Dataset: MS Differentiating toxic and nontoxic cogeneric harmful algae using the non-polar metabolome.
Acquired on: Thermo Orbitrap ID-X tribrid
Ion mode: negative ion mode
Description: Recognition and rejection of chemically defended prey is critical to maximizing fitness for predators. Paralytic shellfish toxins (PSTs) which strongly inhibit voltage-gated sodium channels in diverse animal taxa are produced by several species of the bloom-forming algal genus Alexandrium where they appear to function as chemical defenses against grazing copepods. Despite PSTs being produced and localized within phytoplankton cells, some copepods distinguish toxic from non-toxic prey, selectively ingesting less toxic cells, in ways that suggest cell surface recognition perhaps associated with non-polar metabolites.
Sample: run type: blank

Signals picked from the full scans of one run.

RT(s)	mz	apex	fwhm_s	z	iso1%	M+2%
440	218.989	7.7e4	6	-	-	-
440	713.023	5.3e4	51	-	-	-
440	740.678	5.0e4	4	-	-	-
440	759.045	4.6e4	67	-	-	-
441	295.001	5.9e4	11	-	-	-
441	331.002	5.6e4	5	-	-	-
441	1765.952	4.6e4	4	-	-	-
442	376.903	4.3e4	18	-	-	-
442	789.055	4.1e4	11	-	-	-
442	659.051	4.8e4	13	-	-	-
443	427.001	4.1e4	17	-	-	-
443	427.021	4.1e4	12	-	-	-
443	298.996	6.2e4	17	-	-	-
443	344.997	5.3e4	70	-	-	-
443	791.051	4.9e4	30	-	-	-
443	296.997	4.7e4	15	-	-	-
444	351.008	6.1e4	12	-	-	-
444	394.995	5.3e4	88	-	-	-
444	406.996	4.6e4	12	-	-	-
444	319.001	4.5e4	7	-	-	-
445	339.008	5.9e4	3	-	-	-
445	401.005	5.5e4	4	-	-	-
445	727.059	4.2e4	8	-	-	-
445	267.007	4.2e4	62	-	-	-
445	206.989	4.2e4	8	-	-	-
446	479.014	4.5e4	6	-	-	-
446	268.986	1.0e5	250	-	-	-
446	356.998	6.6e4	4	-	-	-
446	535.002	4.4e4	10	-	-	-
447	319.001	4.3e4	6	-	-	-
447	445.012	6.0e4	13	-	-	-
447	784.703	4.3e4	2	-	-	-
448	829.049	5.3e4	21	-	-	-
448	383.014	5.1e4	7	-	-	-
448	427.001	4.7e4	14	-	-	-
448	775.040	4.2e4	14	-	-	-
448	380.999	4.0e4	4	-	-	-
448	218.989	6.7e4	8	-	-	-
448	339.008	5.9e4	7	-	-	-
448	307.002	5.8e4	12	-	-	-
448	356.997	5.2e4	6	-	-	-
448	667.020	4.2e4	12	-	-	-
450	262.995	6.5e4	26	-	-	-
450	679.057	5.9e4	99	-	-	-
450	623.033	4.2e4	14	-	-	-
450	301.010	4.1e4	9	-	-	-
451	351.008	7.0e4	8	-	-	-
451	356.998	6.1e4	9	-	-	-
451	547.059	4.3e4	11	-	-	-
451	533.006	6.3e4	38	-	-	-
451	379.000	5.2e4	222	-	-	-
451	659.071	4.5e4	13	-	-	-
451	207.051	4.1e4	25	-	-	-
451	319.001	4.1e4	5	-	-	-
452	477.018	4.4e4	45	-	-	-
452	601.012	4.2e4	22	-	-	-
453	401.005	6.3e4	11	-	-	-
453	549.038	4.0e4	12	-	-	-
453	1366.980	5.2e4	80	-	-	-
453	413.005	5.1e4	5	-	-	-
453	603.008	4.5e4	9	-	-	-
453	388.985	4.1e4	21	-	-	-
455	403.021	4.2e4	10	-	-	-
455	659.034	4.0e4	15	-	-	-
456	218.989	7.2e4	9	-	-	-
456	346.993	4.6e4	31	-	-	-
456	319.001	4.3e4	9	-	-	-
456	188.998	4.3e4	30	-	-	-
456	295.001	5.5e4	20	-	-	-
456	579.007	4.2e4	10	-	-	-
457	368.999	6.4e4	11	-	-	-
457	337.009	4.6e4	23	-	-	-
457	493.030	4.4e4	11	-	-	-
457	595.021	4.2e4	29	-	-	-
457	567.026	4.2e4	13	-	-	-
457	918.807	5.4e4	57	-	-	-
457	321.017	4.1e4	6	-	-	-
458	587.013	7.4e4	134	-	-	-
458	797.042	5.5e4	35	-	-	-
458	380.999	5.3e4	18	-	-	-
458	336.993	5.3e4	12	-	-	-
458	632.998	4.1e4	4	-	-	-
458	371.014	5.2e4	89	-	-	-
458	547.059	4.0e4	5	-	-	-
459	339.008	5.9e4	10	-	-	-
460	453.018	5.5e4	31	-	-	-
460	774.799	4.5e4	7	-	-	-
460	805.031	4.0e4	12	-	-	-
460	173.436	5.5e4	9	-	-	-
460	298.996	4.6e4	7	-	-	-
461	356.998	5.8e4	4	-	-	-
461	432.992	5.7e4	13	-	-	-
461	1165.989	4.9e4	119	-	-	-
462	351.008	6.0e4	8	-	-	-
462	757.049	5.3e4	84	-	-	-
462	235.000	4.2e4	11	-	-	-
462	399.007	4.1e4	17	-	-	-
462	591.027	4.1e4	21	-	-	-
462	698.873	4.1e4	11	-	-	-
462	545.043	4.0e4	9	-	-	-
